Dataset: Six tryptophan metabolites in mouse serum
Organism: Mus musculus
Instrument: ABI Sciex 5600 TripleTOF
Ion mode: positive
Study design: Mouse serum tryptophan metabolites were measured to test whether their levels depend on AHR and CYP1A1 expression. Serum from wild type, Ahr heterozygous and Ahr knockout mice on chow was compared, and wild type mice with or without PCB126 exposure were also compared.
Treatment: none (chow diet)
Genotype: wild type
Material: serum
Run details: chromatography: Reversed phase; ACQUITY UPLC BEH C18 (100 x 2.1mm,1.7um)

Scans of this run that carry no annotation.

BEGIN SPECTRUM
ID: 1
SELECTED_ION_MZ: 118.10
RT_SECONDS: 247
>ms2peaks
'53.0382': 2
'55.9332': 11
'56.0481': 2
'56.9483': 2
'58.0645': 100
'59.0726': 29
'59.9310': 2
'65.0366': 4
'67.0480': 3
'71.9285': 16
'72.0795': 3
'72.9369': 39
'76.9343': 1
'89.9387': 10
END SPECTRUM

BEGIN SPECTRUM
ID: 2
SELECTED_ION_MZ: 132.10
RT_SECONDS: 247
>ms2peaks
'55.9330': 46
'67.0524': 12
'71.9290': 52
'72.9361': 100
'73.9382': 28
'86.0958': 89
'89.9400': 9
'90.9002': 81
'113.9598': 20
END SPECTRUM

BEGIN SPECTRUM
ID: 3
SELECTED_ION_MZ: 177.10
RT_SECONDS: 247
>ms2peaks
'55.9336': 18
'56.9452': 11
'72.9367': 42
'95.0879': 24
'96.9587': 14
'115.0509': 42
'117.9322': 11
'119.0816': 37
'121.0276': 16
'121.0769': 11
'121.0849': 16
'149.0215': 75
'149.0727': 100
'160.0729': 43
END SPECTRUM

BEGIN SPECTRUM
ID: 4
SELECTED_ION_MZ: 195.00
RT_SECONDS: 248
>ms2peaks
'66.0418': 1
'93.0629': 7
'94.0696': 9
'121.0802': 30
'135.0484': 1
'149.0749': 100
'167.0854': 4
'177.0695': 11
END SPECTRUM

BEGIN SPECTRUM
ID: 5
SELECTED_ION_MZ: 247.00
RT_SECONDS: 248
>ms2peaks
'167.0710': 5
'185.0442': 7
'193.0388': 4
'211.0531': 38
'229.0644': 100
'229.0978': 30
END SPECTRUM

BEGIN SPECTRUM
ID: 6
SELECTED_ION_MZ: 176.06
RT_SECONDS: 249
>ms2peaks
'55.9309': 100
END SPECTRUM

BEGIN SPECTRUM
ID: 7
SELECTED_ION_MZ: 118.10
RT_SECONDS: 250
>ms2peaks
'55.0535': 9
'55.9355': 15
'56.9424': 3
'57.0564': 6
'57.8887': 3
'57.9357': 3
'58.0647': 100
'59.0729': 32
'71.9294': 17
'72.0790': 20
'72.9363': 48
'76.9336': 3
'89.9391': 11
'113.9660': 5
END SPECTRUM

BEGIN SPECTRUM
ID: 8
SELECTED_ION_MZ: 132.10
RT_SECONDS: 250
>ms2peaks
'55.9329': 16
'56.9399': 5
'62.9275': 5
'67.0550': 3
'71.9281': 7
'72.9360': 75
'73.9394': 28
'79.0529': 7
'86.0958': 10
'90.9043': 100
'90.9401': 8
'113.9549': 11
'122.9878': 2
'132.1001': 7
END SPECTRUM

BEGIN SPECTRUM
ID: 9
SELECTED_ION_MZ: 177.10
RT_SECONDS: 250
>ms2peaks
'55.9346': 69
'71.9269': 37
'72.9371': 57
'77.0405': 27
'81.0667': 24
'91.0559': 42
'93.0344': 42
'95.0817': 26
'117.9314': 29
'118.0873': 76
'135.9360': 20
'149.0234': 96
'149.0735': 43
'160.0815': 100
END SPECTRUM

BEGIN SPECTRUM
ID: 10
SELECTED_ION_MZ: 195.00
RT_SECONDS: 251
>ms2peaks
'66.0423': 1
'93.0621': 6
'94.0697': 8
'121.0797': 22
'149.0752': 100
'167.0863': 5
'177.0691': 9
END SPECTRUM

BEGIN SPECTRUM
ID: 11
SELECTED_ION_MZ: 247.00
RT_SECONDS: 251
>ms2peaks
'118.0666': 80
'146.0604': 100
'172.8615': 72
'211.0579': 27
'229.0291': 56
'229.0558': 28
END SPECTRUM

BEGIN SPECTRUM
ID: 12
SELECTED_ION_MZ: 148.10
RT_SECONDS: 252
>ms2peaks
'103.0569': 100
END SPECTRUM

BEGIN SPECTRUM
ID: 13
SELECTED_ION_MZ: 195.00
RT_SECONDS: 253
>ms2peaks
'93.0637': 6
'94.0700': 4
'121.0804': 26
'133.0502': 3
'149.0750': 100
'167.0855': 4
'177.0717': 9
'180.9475': 4
END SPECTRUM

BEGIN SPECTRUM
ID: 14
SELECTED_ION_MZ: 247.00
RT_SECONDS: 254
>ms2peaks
'115.0529': 20
'142.0666': 15
'156.0750': 32
'160.0862': 7
'170.0635': 27
'184.0728': 16
'194.0620': 3
'202.0996': 8
'211.0511': 14
'212.0677': 100
'229.0910': 22
'230.0719': 11
'230.0845': 69
'230.1192': 9
END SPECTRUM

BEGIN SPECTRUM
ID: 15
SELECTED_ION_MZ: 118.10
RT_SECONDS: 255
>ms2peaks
'55.0545': 3
'55.9329': 15
'58.0647': 100
'59.0720': 19
'71.9302': 10
'72.0794': 14
'72.9364': 37
'82.0125': 3
'89.9394': 8
END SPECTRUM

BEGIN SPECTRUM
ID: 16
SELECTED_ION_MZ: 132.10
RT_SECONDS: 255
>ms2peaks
'55.9340': 39
'56.9351': 14
'62.9300': 17
'71.9301': 15
'72.9358': 77
'73.9374': 23
'86.0952': 7
'89.9407': 22
'90.0515': 11
'90.9018': 100
'90.9407': 16
'113.9590': 53
END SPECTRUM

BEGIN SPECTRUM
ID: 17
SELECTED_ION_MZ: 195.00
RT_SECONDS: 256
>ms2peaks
'66.0394': 3
'93.0633': 5
'94.0643': 5
'94.0697': 4
'121.0799': 29
'149.0758': 100
'167.0907': 7
'177.0697': 12
'177.0837': 4
END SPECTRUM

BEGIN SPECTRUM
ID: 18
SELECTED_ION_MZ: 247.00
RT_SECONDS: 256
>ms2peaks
'115.0596': 14
'132.9769': 10
'142.0667': 28
'145.0836': 13
'152.9843': 16
'156.0884': 13
'170.0607': 27
'184.0743': 13
'185.0441': 11
'189.0663': 23
'212.0701': 100
'230.0792': 58
'245.0020': 31
'247.0038': 38
END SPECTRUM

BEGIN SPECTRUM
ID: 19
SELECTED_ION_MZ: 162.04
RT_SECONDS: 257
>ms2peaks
'57.9315': 1
'58.0679': 7
'70.0649': 18
'73.0276': 100
'98.9600': 4
'116.0444': 6
'116.0653': 6
'116.0733': 17
'134.0551': 9
'134.0975': 9
END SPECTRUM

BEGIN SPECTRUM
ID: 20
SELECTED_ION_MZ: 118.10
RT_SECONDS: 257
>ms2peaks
'55.0513': 6
'55.9333': 8
'58.0652': 100
'59.0725': 28
'71.9288': 16
'72.0802': 1
'72.9368': 45
'76.9268': 6
'89.9394': 13
'98.9600': 3
END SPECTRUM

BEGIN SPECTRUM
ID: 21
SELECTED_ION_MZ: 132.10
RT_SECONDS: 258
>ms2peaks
'55.9341': 12
'57.0544': 2
'62.9261': 12
'69.0678': 3
'71.9263': 10
'71.9383': 3
'72.9268': 4
'72.9377': 15
'73.9399': 12
'89.9402': 11
'90.9022': 100
'90.9390': 10
'113.9538': 11
'132.0984': 9
END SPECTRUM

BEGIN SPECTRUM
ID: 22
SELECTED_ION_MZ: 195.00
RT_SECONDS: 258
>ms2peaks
'78.0409': 2
'93.0583': 3
'94.0686': 10
'95.0838': 2
'121.0801': 26
'122.0629': 1
'135.0571': 5
'136.0456': 4
'149.0745': 100
'152.0648': 4
'163.0732': 10
'177.0731': 15
END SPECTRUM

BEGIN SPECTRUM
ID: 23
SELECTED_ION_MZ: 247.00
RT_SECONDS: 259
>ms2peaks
'59.0548': 23
'84.9634': 20
'118.0649': 24
'146.0620': 31
'189.0684': 10
'229.1424': 100
END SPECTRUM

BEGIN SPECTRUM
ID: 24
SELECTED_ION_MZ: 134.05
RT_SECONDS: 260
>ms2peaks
'92.9007': 100
END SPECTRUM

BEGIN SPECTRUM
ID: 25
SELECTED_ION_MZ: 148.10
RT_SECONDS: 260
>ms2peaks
'77.0382': 100
'92.0497': 36
END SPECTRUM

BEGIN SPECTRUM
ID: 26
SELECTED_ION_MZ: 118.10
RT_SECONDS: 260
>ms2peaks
'55.9334': 16
'58.0647': 100
'59.0720': 31
'71.9281': 18
'72.0789': 3
'72.9359': 43
'76.9317': 2
'89.9407': 12
END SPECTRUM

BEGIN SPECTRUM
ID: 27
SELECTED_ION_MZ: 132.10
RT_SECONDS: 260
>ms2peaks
'51.0216': 5
'55.9333': 7
'62.9282': 12
'71.9274': 5
'72.9300': 4
'72.9359': 20
'73.9378': 14
'77.0394': 4
'86.0906': 9
'89.9405': 10
'90.9020': 100
'90.9244': 5
'90.9385': 3
'113.9560': 3
END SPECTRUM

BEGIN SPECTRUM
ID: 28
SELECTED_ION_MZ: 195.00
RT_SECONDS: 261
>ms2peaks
'58.0678': 1
'77.0400': 6
'89.0578': 2
'93.0620': 11
'94.0682': 28
'114.9632': 4
'121.0635': 6
'121.0808': 39
'135.0429': 2
'149.0749': 100
'167.0832': 2
'176.9159': 7
'177.0690': 5
END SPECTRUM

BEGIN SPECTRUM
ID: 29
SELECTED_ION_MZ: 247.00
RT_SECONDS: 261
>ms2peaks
'114.9716': 42
'123.0792': 59
'188.0641': 18
'229.1413': 60
'230.0450': 100
'246.9986': 41
END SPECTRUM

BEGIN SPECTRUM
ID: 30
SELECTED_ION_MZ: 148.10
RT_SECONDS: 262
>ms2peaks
'77.0359': 58
'106.0634': 45
'130.0293': 100
END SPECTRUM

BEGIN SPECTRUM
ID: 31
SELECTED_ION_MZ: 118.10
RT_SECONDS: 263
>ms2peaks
'55.0560': 1
'55.9341': 20
'58.0644': 100
'59.0718': 27
'71.9289': 17
'72.0786': 3
'72.9370': 43
'76.9319': 3
'89.9375': 9
'100.9413': 2
END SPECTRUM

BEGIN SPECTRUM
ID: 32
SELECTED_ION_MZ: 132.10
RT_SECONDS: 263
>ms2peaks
'55.9350': 27
'56.9377': 1
'62.9285': 17
'69.0684': 6
'71.9289': 11
'72.9334': 59
'73.9363': 20
'77.0378': 3
'86.0931': 3
'86.1002': 7
'89.9385': 9
'90.9023': 100
'104.0516': 5
'113.9570': 2
END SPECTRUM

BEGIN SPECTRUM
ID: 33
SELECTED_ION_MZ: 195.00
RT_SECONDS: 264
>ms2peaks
'91.0527': 5
'94.0692': 15
'108.0584': 9
'121.0669': 7
'121.0825': 23
'135.0260': 23
'135.0424': 13
'136.0462': 23
'136.0695': 10
'149.0748': 100
'151.0830': 8
'163.0776': 23
'177.0686': 27
'177.0862': 12
END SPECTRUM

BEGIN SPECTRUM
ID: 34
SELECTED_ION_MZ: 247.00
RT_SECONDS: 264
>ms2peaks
'229.1434': 29
'247.0033': 100
END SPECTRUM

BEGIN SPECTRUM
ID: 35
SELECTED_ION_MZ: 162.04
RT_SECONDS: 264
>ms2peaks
'57.9342': 2
'70.0637': 19
'73.0276': 100
'116.0715': 20
'144.0659': 32
END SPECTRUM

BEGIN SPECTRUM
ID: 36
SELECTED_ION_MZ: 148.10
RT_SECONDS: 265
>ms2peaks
'61.9272': 100
'65.9373': 26
'72.9391': 14
'92.0494': 15
'130.0632': 91
'130.0729': 36
END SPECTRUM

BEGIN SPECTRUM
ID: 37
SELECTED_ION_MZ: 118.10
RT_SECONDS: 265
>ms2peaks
'55.0513': 2
'55.9330': 22
'56.0476': 4
'57.9342': 3
'58.0647': 100
'58.0874': 2
'59.0728': 29
'59.9298': 7
'71.9284': 15
'72.0809': 2
'72.9365': 54
'89.9390': 15
'100.9442': 4
END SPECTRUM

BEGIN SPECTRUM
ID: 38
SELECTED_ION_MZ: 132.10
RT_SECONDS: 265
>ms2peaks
'55.9335': 17
'62.9266': 11
'71.9275': 8
'71.9344': 10
'72.9351': 36
'73.9378': 19
'86.0972': 9
'89.9390': 12
'90.9029': 100
'90.9418': 13
'113.9575': 17
END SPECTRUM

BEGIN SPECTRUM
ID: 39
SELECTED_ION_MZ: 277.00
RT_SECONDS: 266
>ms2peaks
'277.0781': 71
'277.1295': 100
'277.1504': 57
END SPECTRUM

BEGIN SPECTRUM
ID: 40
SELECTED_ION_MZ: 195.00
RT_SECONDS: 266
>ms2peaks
'69.0338': 6
'72.9348': 4
'91.0560': 12
'93.0655': 22
'94.0708': 10
'121.0811': 15
'136.0459': 12
'149.0744': 100
'163.0755': 10
'177.0713': 7
END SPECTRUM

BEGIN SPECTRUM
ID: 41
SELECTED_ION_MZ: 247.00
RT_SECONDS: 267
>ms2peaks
'171.1015': 31
'172.8586': 46
'202.8724': 100
'205.9952': 34
END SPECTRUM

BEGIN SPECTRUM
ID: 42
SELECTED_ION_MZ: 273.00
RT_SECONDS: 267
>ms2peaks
'227.1355': 100
END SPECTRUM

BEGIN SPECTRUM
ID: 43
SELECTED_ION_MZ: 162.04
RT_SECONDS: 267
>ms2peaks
'55.9322': 4
'57.9359': 9
'70.0653': 31
'73.0279': 100
'85.0266': 4
'89.0408': 6
'116.0699': 37
END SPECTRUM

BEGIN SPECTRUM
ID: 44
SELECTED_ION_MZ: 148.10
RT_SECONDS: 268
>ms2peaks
'61.9263': 27
'77.0368': 100
'84.0409': 63
'130.0448': 78
END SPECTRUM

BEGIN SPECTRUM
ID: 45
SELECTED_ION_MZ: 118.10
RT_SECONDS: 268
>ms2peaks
'55.0577': 4
'55.9337': 18
'56.9464': 4
'58.0650': 100
'59.0725': 34
'59.9266': 1
'71.9294': 23
'72.9375': 55
'72.9747': 2
'76.9332': 2
'89.9393': 24
'100.9429': 4
END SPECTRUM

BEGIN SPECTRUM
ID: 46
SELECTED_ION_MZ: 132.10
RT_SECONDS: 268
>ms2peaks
'51.0210': 6
'55.9332': 11
'61.9272': 1
'62.9280': 12
'71.9315': 15
'72.9338': 35
'73.9335': 4
'73.9386': 10
'77.0408': 13
'86.0956': 23
'89.9385': 5
'90.9021': 100
'113.9594': 9
'117.0557': 7
END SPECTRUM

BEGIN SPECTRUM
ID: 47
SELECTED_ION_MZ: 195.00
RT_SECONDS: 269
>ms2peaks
'79.0499': 9
'121.0833': 32
'130.0673': 11
'136.0516': 8
'138.0693': 27
'149.0751': 100
'163.0757': 37
END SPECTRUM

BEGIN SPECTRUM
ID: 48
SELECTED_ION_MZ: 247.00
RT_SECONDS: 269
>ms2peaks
'60.0797': 24
'85.0273': 89
'86.0283': 65
'187.0926': 43
'188.0951': 100
'229.1473': 11
END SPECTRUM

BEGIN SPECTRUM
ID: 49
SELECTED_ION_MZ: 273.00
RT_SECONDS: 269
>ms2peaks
'273.1331': 100
'273.1619': 9
END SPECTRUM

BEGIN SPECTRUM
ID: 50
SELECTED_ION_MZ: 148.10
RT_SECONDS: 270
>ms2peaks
'84.0428': 71
'130.0240': 100
'132.0832': 45
END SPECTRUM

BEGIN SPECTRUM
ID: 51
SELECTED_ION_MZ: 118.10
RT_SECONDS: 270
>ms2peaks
'55.9337': 18
'56.9427': 4
'58.0645': 100
'59.0729': 22
'71.9307': 16
'72.0790': 5
'72.9368': 50
'76.9288': 4
'89.9386': 19
'91.0582': 3
END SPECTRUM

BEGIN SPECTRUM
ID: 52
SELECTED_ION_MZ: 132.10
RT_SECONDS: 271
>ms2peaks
'55.9345': 15
'56.9349': 4
'62.9294': 8
'71.9283': 12
'72.9252': 4
'72.9370': 21
'73.9359': 28
'77.0353': 5
'86.0942': 10
'89.9368': 8
'90.9022': 100
'90.9352': 3
'90.9432': 12
'113.9567': 12
END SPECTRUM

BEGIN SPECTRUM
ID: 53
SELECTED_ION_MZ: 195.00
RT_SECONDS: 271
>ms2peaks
'77.0415': 21
'78.0415': 7
'121.0826': 12
'131.0864': 12
'135.1195': 16
'136.0436': 14
'149.0735': 100
'163.0814': 27
'177.0919': 11
END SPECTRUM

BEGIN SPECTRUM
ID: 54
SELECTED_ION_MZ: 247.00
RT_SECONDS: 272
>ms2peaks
'85.0283': 100
'86.0307': 65
'145.1029': 11
'187.0973': 36
'188.1029': 50
'205.9536': 9
END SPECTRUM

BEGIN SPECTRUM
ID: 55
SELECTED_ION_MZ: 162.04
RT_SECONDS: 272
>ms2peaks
'55.9319': 3
'70.0655': 4
'72.9368': 8
'73.0281': 100
'77.0358': 12
'79.0547': 2
'116.0696': 67
END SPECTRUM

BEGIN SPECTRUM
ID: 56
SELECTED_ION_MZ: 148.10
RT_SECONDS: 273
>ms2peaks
'62.9364': 100
'65.0371': 68
'77.0371': 37
'130.0260': 96
END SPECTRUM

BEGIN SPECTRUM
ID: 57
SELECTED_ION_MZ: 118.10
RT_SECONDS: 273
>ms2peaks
'55.9327': 18
'56.0480': 2
'58.0647': 100
'59.0724': 38
'71.9287': 13
'72.9360': 53
'76.9281': 3
'76.9349': 6
'89.9396': 12
'91.0538': 1
END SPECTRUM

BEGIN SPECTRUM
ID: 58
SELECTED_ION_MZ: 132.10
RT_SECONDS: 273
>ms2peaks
'55.9350': 18
'56.9339': 10
'62.9289': 7
'71.9307': 15
'72.9346': 48
'73.9345': 7
'73.9396': 3
'86.0955': 17
'89.9416': 14
'90.9026': 100
'90.9402': 10
'103.9565': 7
'113.9682': 6
END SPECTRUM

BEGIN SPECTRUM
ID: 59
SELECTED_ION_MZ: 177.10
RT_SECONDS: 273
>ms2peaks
'55.9328': 78
'65.0394': 22
'71.9287': 30
'72.9359': 19
'89.9386': 26
'91.0518': 26
'94.9002': 71
'95.0837': 21
'115.0550': 17
'117.9350': 41
'135.9238': 59
'135.9353': 19
'149.0230': 100
'159.0866': 27
END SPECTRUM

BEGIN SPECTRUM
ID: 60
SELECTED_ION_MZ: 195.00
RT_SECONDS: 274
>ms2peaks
'72.9335': 16
'77.0361': 34
'83.0515': 35
'121.0776': 100
'121.0831': 53
'121.1025': 11
'135.0415': 33
'136.0480': 22
'149.0737': 47
'149.0808': 64
'153.9050': 36
'163.0773': 37
END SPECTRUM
